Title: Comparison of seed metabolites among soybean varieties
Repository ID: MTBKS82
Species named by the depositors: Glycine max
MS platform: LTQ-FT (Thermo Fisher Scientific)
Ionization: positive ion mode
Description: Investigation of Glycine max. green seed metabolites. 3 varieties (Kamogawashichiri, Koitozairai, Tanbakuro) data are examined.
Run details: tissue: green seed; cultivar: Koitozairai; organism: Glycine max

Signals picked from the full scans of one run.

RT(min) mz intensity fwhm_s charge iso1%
25.81 266.233 2.0e3 22 - -
25.85 391.284 2.8e3 136 - -
25.85 378.015 2.2e3 20 - -
25.90 735.843 5.4e3 8 - -
25.90 727.777 3.2e3 11 - -
25.90 363.912 2.6e3 8 - -
25.95 363.916 4.6e3 11 - -
25.95 991.513 4.5e3 11 - -
25.95 363.674 2.4e3 11 - -
25.95 610.213 8.5e2 22 - -
25.99 559.353 7.4e2 17 - -
26.04 378.029 2.0e3 427 - -
26.04 405.448 9.2e2 59 - -
26.04 236.180 7.9e2 53 - -
26.09 1395.516 3.6e3 8 - -
26.09 811.377 1.1e3 85 - -
26.13 1417.655 3.9e3 14 - -
26.13 376.054 1.2e3 35 - -
26.18 1107.602 5.6e3 10 1 90
26.18 1437.657 5.1e3 10 - -
26.18 719.869 2.7e3 10 - -
26.18 378.016 2.4e3 23 - -
26.18 235.187 1.1e3 15 - -
26.18 609.217 1.1e3 21 - -
26.21 1124.542 4.4e3 12 1 72
26.21 379.039 3.8e3 148 - -
26.21 811.920 2.9e3 198 - -
26.21 626.280 1.7e3 96 - -
26.25 376.019 2.4e3 53 - -
26.25 1119.693 1.7e3 80 - -
26.25 1118.856 1.1e3 21 - -
26.25 405.197 9.3e2 29 - -
26.29 236.184 2.6e3 45 - -
26.29 1350.642 2.1e3 18 - -
26.29 379.031 7.8e2 72 - -
26.34 380.025 1.2e3 149 - -
26.38 1139.654 5.2e3 67 1 73
26.38 609.255 4.0e3 240 - -
26.38 381.036 1.9e3 80 - -
26.43 959.522 5.4e3 11 - -
26.43 265.146 2.0e3 13 - -
26.48 1349.639 2.4e3 21 - -
26.48 188.017 9.6e2 61 - -
26.52 1132.743 1.4e3 80 - -
26.56 391.286 1.9e3 21 - -
26.56 1118.898 7.2e2 27 - -
26.60 810.962 1.7e3 76 - -
26.60 377.044 1.2e3 31 - -
26.65 376.019 2.3e3 14 - -
26.65 810.484 9.1e2 40 - -
26.70 1105.501 6.3e3 11 - -
26.70 810.394 1.9e3 62 - -
26.70 611.288 1.4e3 30 - -
26.74 649.286 6.4e3 8 - -
26.74 813.464 2.7e3 16 - -
26.74 810.461 2.0e3 102 1 54
26.79 378.016 2.5e3 106 - -
26.79 382.029 1.3e3 27 - -
26.83 1329.613 5.8e3 11 - -
26.83 522.355 2.0e3 66 - -
26.83 609.229 1.7e3 43 - -
26.83 304.641 1.5e3 129 - -
26.83 609.243 1.5e3 102 - -
26.83 625.249 1.2e3 67 - -
26.83 1133.745 1.2e3 27 - -
26.83 625.292 9.8e2 47 - -
26.88 1292.601 3.6e3 8 - -
26.88 617.300 2.3e3 16 2 55
26.88 1101.548 1.9e3 11 - -
26.88 810.349 1.5e3 96 - -
26.88 1119.556 1.5e3 35 - -
26.88 1119.635 1.0e3 11 - -
26.88 188.018 8.5e2 30 - -
26.88 235.169 8.1e2 62 - -
26.88 378.057 7.5e2 32 - -
26.88 1234.454 7.5e2 13 - -
26.92 391.274 7.4e2 19 - -
26.97 376.019 2.3e3 13 - -
26.97 609.268 2.2e3 78 1 40
26.97 266.232 2.2e3 43 - -
26.97 1141.657 1.6e3 32 - -
27.01 810.440 2.5e3 215 - -
27.01 1119.818 1.6e3 35 - -
27.01 522.362 1.1e3 35 - -
27.01 1119.604 7.4e2 13 - -
27.05 1124.681 2.9e3 91 - -
27.05 380.042 1.4e3 46 - -
27.05 1140.618 9.3e2 35 - -
27.10 607.265 1.0e3 30 - -
27.10 559.353 1.0e3 54 - -
27.10 610.233 9.2e2 14 - -
27.15 783.453 2.6e3 13 - -
27.15 1102.752 1.6e3 101 - -
27.15 496.321 7.2e2 19 - -
27.19 1203.579 6.2e3 16 1 71
27.19 609.307 3.1e3 201 - -
27.19 469.354 2.7e3 83 - -
27.19 540.612 2.5e3 41 3 119
27.19 1119.693 2.0e3 38 - -
27.19 198.185 1.5e3 96 - -
27.24 377.044 1.3e3 33 - -
27.24 1102.538 1.2e3 32 - -
27.24 715.556 1.1e3 38 - -
27.24 1102.581 1.1e3 113 - -
27.24 1118.551 1.0e3 16 - -
27.24 810.851 9.5e2 74 - -
27.28 236.184 2.6e3 49 - -
27.28 609.320 1.0e3 51 - -
27.32 625.276 6.3e3 257 - -
27.32 1144.569 2.4e3 13 2 108
27.32 635.416 2.1e3 11 - -
27.32 380.022 1.3e3 150 - -
27.37 1085.521 5.7e3 11 1 56
27.37 496.340 4.5e3 80 - -
27.37 1233.388 2.5e3 11 - -
27.42 1261.102 4.0e3 16 1 65
27.42 1435.639 2.5e3 11 - -
27.42 1062.556 1.4e3 19 - -
27.46 714.552 3.0e3 51 - -
27.46 496.306 1.3e3 32 - -
27.46 188.017 9.7e2 19 - -
27.46 610.300 9.0e2 22 - -
27.51 497.343 3.3e3 85 - -
27.51 198.185 1.1e3 27 - -
27.51 611.288 7.8e2 22 - -
27.55 973.502 2.7e3 11 - -
27.55 810.895 1.4e3 224 - -
27.55 811.444 7.7e2 41 - -
27.60 719.851 4.2e3 22 - -
27.60 728.346 3.0e3 22 - -
27.60 331.103 2.7e3 42 - -
27.60 976.557 2.0e3 16 - -
27.60 359.662 1.8e3 13 - -
27.60 359.657 1.8e3 11 - -
27.65 1107.562 6.0e3 22 1 67
27.65 1446.172 3.9e3 13 2 126
27.65 504.172 2.8e3 22 - -
27.65 719.260 2.3e3 19 - -
27.65 720.320 2.1e3 19 - -
27.65 719.278 2.0e3 16 2 97
27.65 975.586 1.9e3 19 - -
27.69 1437.373 4.8e3 13 2 138
27.69 1437.448 3.9e3 16 2 204
27.69 975.454 3.7e3 19 - -
27.69 718.796 2.6e3 10 - -
27.69 718.814 2.2e3 10 - -
27.69 719.047 1.9e3 10 - -
27.69 718.829 1.8e3 19 - -
27.69 976.490 1.7e3 16 - -
27.69 719.886 1.3e3 19 - -
27.73 719.297 5.6e3 24 2 82
27.73 719.367 4.3e3 19 2 87
27.78 975.554 2.5e3 22 - -
27.78 1101.577 1.8e3 16 - -
27.78 382.030 9.3e2 22 - -
27.82 783.452 2.9e3 11 - -
27.82 391.285 2.1e3 42 - -
27.87 524.372 3.1e3 126 - -
27.87 496.323 1.2e3 47 - -
27.92 198.185 1.5e3 36 - -
27.96 1113.550 6.4e3 11 - -
27.96 1119.817 1.6e3 162 - -
27.96 610.258 8.5e2 22 - -
28.01 1118.775 1.7e3 28 - -
28.05 188.017 1.3e3 69 - -
28.05 1103.625 8.6e2 20 - -
28.10 711.299 4.0e3 9 2 56
28.10 711.369 4.0e3 12 - -
28.10 959.460 2.6e3 12 - -
28.10 1415.598 2.6e3 17 - -
28.10 1101.747 2.3e3 152 - -
28.10 1494.509 2.1e3 58 - -
28.10 266.233 1.5e3 28 - -
28.16 945.508 5.4e3 15 - -
28.16 1408.158 4.6e3 17 2 249
28.16 1415.230 2.3e3 14 - -
28.20 813.464 2.4e3 12 - -
28.25 1083.505 6.0e3 8 - -
28.25 1084.589 4.8e3 11 - -
28.25 625.291 8.9e2 31 - -
28.29 391.284 2.8e3 25 - -
28.29 540.947 2.5e3 61 - -
28.29 609.242 1.3e3 89 - -
28.34 1123.677 3.5e3 30 - -
28.34 810.372 2.5e3 169 - -
28.34 1118.814 2.4e3 57 - -
28.34 1102.788 1.6e3 166 - -
28.34 1118.551 1.3e3 46 - -
28.34 811.393 9.0e2 13 - -
28.38 378.040 4.0e3 80 - -
28.38 1103.566 3.2e3 11 - -
28.38 405.197 1.2e3 51 - -
28.38 378.050 1.2e3 41 - -
28.38 380.027 1.0e3 25 - -
28.38 378.055 7.2e2 19 - -
28.42 687.308 2.8e3 11 2 75
28.42 304.639 1.2e3 47 - -
28.47 376.019 2.4e3 55 - -
28.47 378.016 2.3e3 33 - -
28.47 343.654 2.1e3 14 - -
28.47 609.229 1.3e3 80 1 61
28.47 1120.786 8.3e2 22 - -
28.52 1118.690 3.1e3 65 - -
28.52 266.232 2.2e3 79 - -
28.52 609.268 2.0e3 55 - -
28.56 1139.655 5.0e3 33 - -
28.56 1123.705 1.5e3 27 - -
28.56 810.963 1.4e3 74 - -
28.56 198.185 1.1e3 35 - -
28.56 810.828 1.0e3 30 2 76
28.56 266.227 8.0e2 25 - -
28.61 1124.681 2.4e3 49 - -
28.61 1120.698 1.2e3 22 - -
28.65 608.274 1.3e3 25 - -
28.70 1121.735 1.2e3 22 - -
28.70 382.029 1.1e3 16 - -
28.70 611.288 9.4e2 17 - -
28.75 1409.684 4.5e3 11 - -
28.75 540.612 2.7e3 80 - -
28.75 236.184 2.3e3 88 - -
28.75 391.286 2.1e3 30 - -
28.75 1118.858 1.2e3 27 - -
28.75 376.053 1.0e3 54 - -
28.79 1222.590 5.6e3 11 - -
28.79 1118.598 1.3e3 71 - -
28.79 1103.753 1.0e3 33 - -
28.84 1088.542 4.1e3 11 - -
28.88 609.256 3.9e3 228 - -
28.88 1140.658 3.4e3 16 - -
28.88 540.616 1.9e3 16 - -
28.88 1119.692 1.6e3 22 - -
28.88 551.351 1.6e3 63 - -
28.93 1030.532 5.9e3 8 - -
28.93 1083.505 5.2e3 11 1 53
28.93 1083.581 4.2e3 13 - -
28.93 379.039 3.6e3 66 - -
28.93 376.019 2.1e3 30 - -
28.93 811.373 1.4e3 80 - -
29.01 1343.627 3.9e3 11 - -
29.01 1101.548 2.7e3 19 - -
29.01 811.446 9.7e2 22 - -
29.06 633.402 3.8e3 11 - -
29.06 1246.657 3.4e3 11 - -
29.06 783.455 2.3e3 14 - -
29.06 1245.386 2.1e3 14 - -
29.06 380.027 7.3e2 14 - -
29.16 271.060 2.5e3 16 - -
29.16 1102.534 1.2e3 30 - -
29.20 378.039 3.3e3 13 - -
29.20 813.420 2.8e3 16 - -
29.20 331.102 2.4e3 16 - -
29.20 638.264 1.8e3 16 - -
29.20 638.237 1.8e3 10 - -
29.20 382.029 1.5e3 40 - -
29.20 813.376 1.3e3 13 - -
29.20 813.399 1.3e3 16 - -
29.20 380.022 1.3e3 111 - -
29.20 638.850 1.1e3 21 - -
29.20 625.250 1.1e3 48 - -
29.24 1275.884 6.2e3 10 3 144
29.24 1276.348 4.9e3 10 3 147
29.24 638.322 4.8e3 16 2 49
29.24 637.777 4.6e3 10 2 96
29.24 637.791 4.2e3 10 - -
29.24 1275.840 3.4e3 10 3 183
29.24 637.806 3.4e3 10 - -
29.24 638.335 3.2e3 16 - -
29.24 638.041 3.0e3 10 - -
29.24 1277.724 2.9e3 13 - -
29.24 638.028 2.8e3 13 - -
29.24 1276.886 2.7e3 10 3 119
29.24 376.048 1.8e3 272 - -
29.28 378.016 2.4e3 13 - -
29.28 813.490 2.3e3 10 - -
29.28 504.172 2.2e3 10 - -
29.28 810.350 1.2e3 186 - -
29.28 1103.554 1.1e3 30 - -
29.28 391.292 8.4e2 27 - -
29.33 638.250 1.6e3 16 2 68
29.33 611.288 1.2e3 35 - -
29.42 551.352 2.1e3 19 2 58
29.42 1119.777 1.3e3 16 - -
29.47 376.019 2.2e3 27 - -
29.47 304.639 1.3e3 69 - -
29.51 1139.653 5.9e3 22 1 57
29.51 1123.677 4.2e3 19 - -
29.51 1119.646 1.4e3 55 - -
29.51 811.445 9.5e2 13 - -
29.51 470.357 9.5e2 16 - -
29.51 714.569 9.2e2 16 - -
29.55 1132.741 1.7e3 16 1 112
29.65 376.019 2.2e3 22 - -
29.65 1102.581 1.2e3 182 - -
29.65 377.035 8.5e2 21 - -
29.69 1080.058 5.0e3 19 - -
29.69 1245.886 4.5e3 11 2 114
29.69 783.475 3.8e3 13 - -
29.69 783.412 3.6e3 13 1 41
29.69 623.327 3.5e3 13 - -
29.69 622.771 3.4e3 11 - -
29.69 1246.258 3.1e3 11 2 120
29.69 622.784 2.8e3 8 - -
29.69 915.496 2.4e3 13 - -
29.69 331.102 2.2e3 19 - -
29.69 622.735 1.7e3 13 - -
29.69 541.281 1.7e3 21 - -
29.69 784.498 1.6e3 16 - -
29.69 641.271 1.2e3 19 - -
29.69 380.027 9.6e2 38 - -
29.73 1057.559 6.6e3 19 1 67
29.73 1247.554 4.2e3 13 - -
29.73 1254.559 3.6e3 11 - -
29.73 1245.810 2.9e3 11 3 308
29.73 1246.311 2.4e3 11 3 354
29.73 236.184 2.4e3 93 - -
29.73 1079.554 2.3e3 11 - -
29.73 1249.604 2.1e3 11 - -
29.73 1246.348 1.8e3 13 - -
29.73 783.371 1.7e3 11 - -
29.73 783.497 1.7e3 16 - -
29.73 376.048 1.6e3 61 - -
29.73 266.233 1.5e3 16 - -
29.73 610.308 1.1e3 40 - -
29.73 1119.601 7.8e2 43 - -
29.78 504.171 2.1e3 11 - -
29.78 304.634 1.8e3 69 - -
29.78 1103.631 1.4e3 16 - -
29.78 714.534 1.1e3 21 - -
29.82 959.497 5.2e3 14 1 55
29.82 1150.061 2.5e3 16 - -
29.82 198.185 1.1e3 11 - -
29.91 941.511 5.4e3 11 1 54
29.91 562.323 2.0e3 11 - -
29.91 198.185 1.2e3 26 - -
29.96 469.354 3.5e3 51 - -
29.96 378.016 2.4e3 74 - -
29.96 550.315 2.2e3 11 - -
29.96 810.828 1.1e3 48 - -
29.96 224.186 1.0e3 16 - -
30.00 1015.548 6.2e3 11 - -
30.00 1032.575 5.4e3 11 1 69
30.00 737.448 4.9e3 11 - -
30.00 1086.557 1.4e3 11 - -
30.00 1140.619 7.3e2 16 - -
30.05 376.019 2.2e3 26 - -
30.05 1133.747 1.8e3 16 - -
30.05 810.851 1.0e3 78 - -
30.09 540.947 2.5e3 91 - -
30.09 1118.774 2.4e3 18 - -
30.09 907.468 1.5e3 13 - -
30.09 714.505 1.2e3 21 - -
30.09 811.374 9.1e2 26 - -
30.09 1139.700 7.6e2 23 - -
30.09 610.272 7.5e2 26 - -
30.14 1073.479 4.6e3 10 1 53
30.14 810.394 1.3e3 29 2 90
30.14 551.854 1.3e3 102 - -
30.18 1031.544 2.3e3 18 - -
30.18 1073.633 1.8e3 10 - -
30.18 811.464 8.2e2 44 - -
30.22 522.762 5.5e3 10 2 55
30.22 522.772 4.8e3 10 2 68
30.22 925.517 3.4e3 10 - -
30.22 1046.675 2.3e3 10 - -
30.22 522.783 1.8e3 10 - -
30.22 1102.619 1.6e3 81 - -
30.22 522.746 1.4e3 10 - -
30.22 522.753 1.1e3 10 - -
30.26 1045.636 5.3e3 15 1 77
30.26 376.054 9.9e2 42 - -
30.26 379.030 8.8e2 18 - -
30.30 635.431 2.1e3 10 - -
30.30 224.186 1.0e3 24 - -
30.30 377.031 8.0e2 39 - -
30.34 617.406 6.7e3 10 1 58
30.34 895.506 5.5e3 10 - -
30.34 763.464 5.0e3 10 - -
30.34 609.243 1.3e3 52 - -
30.34 1102.647 9.3e2 23 - -
30.39 378.040 3.3e3 13 - -
30.39 929.511 2.9e3 14 - -
30.39 1125.684 1.4e3 10 - -
30.39 198.185 1.2e3 49 - -
30.39 810.394 1.1e3 28 - -
30.43 810.327 1.6e3 63 - -
30.43 1124.712 1.3e3 10 - -
30.51 379.039 3.7e3 110 1 36
30.51 304.641 1.3e3 41 - -
30.51 117.589 1.1e3 26 - -
30.54 943.630 5.4e3 13 - -
30.54 943.360 4.2e3 11 1 48
30.54 945.504 4.2e3 15 1 25
30.54 943.656 4.0e3 11 1 42
30.54 944.388 3.6e3 11 - -
30.54 471.722 3.3e3 13 2 50
30.54 943.307 3.0e3 11 1 36
30.54 943.276 2.4e3 11 1 65
30.54 314.497 2.3e3 13 - -
30.54 236.184 1.8e3 14 - -
30.54 511.754 1.8e3 13 - -
